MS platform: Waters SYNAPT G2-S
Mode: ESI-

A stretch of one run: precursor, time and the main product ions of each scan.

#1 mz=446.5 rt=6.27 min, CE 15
95.0   42; 175.0   100; 183.0   51; 197.9   60; 242.9   48; 242.9   89; 266.8   49; 273.8   49; 286.9   57; 359.2   54

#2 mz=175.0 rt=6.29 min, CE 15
52.0   36; 53.9   24; 57.5   67; 66.1   83; 80.3   41; 85.9   19; 96.8   28; 148.5   25; 152.0   100; 157.0   20

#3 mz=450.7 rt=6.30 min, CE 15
94.2   75; 107.0   59; 113.0   89; 123.9   75; 133.3   62; 193.6   62; 242.9   100; 243.9   87; 246.9   71; 249.6   95

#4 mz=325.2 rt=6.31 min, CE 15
71.6   5; 74.6   6; 119.1   9; 183.0   82; 184.0   9; 184.0   9; 185.0   7; 288.8   5; 323.1   6; 325.2   100

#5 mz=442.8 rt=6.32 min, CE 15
131.0   100; 140.2   66; 150.9   84; 175.0   56; 192.9   63; 194.9   61; 216.9   53; 233.9   59; 289.8   52; 296.1   66

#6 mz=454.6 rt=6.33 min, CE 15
110.7   89; 227.9   71; 228.4   100; 229.0   76; 230.0   89; 262.8   87; 273.9   78; 295.8   82; 341.8   93; 381.0   96

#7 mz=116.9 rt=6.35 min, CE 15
50.8   20; 55.0   100; 55.7   54; 67.7   32; 95.1   98; 99.9   79; 100.9   25; 104.0   22; 115.0   27; 116.9   48

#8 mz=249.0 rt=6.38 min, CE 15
58.9   48; 83.1   100; 113.0   61; 116.9   48; 147.6   48; 165.9   90; 227.5   48; 242.6   61

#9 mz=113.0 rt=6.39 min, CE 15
74.9   14; 91.2   11; 99.9   100; 99.9   19

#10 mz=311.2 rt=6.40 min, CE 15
119.1   8; 131.0   5; 175.0   14; 183.0   50; 186.0   5; 186.0   6; 196.0   4; 240.0   4; 247.8   5; 311.2   100

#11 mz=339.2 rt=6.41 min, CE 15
107.6   5; 126.0   5; 138.9   7; 146.9   6; 183.0   100; 184.0   9; 195.0   7; 206.9   7; 214.9   5; 339.2   97

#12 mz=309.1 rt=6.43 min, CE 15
55.6   46; 91.0   19; 124.2   26; 131.0   27; 166.1   43; 171.6   95; 176.1   30; 176.6   42; 177.8   53; 183.0   100
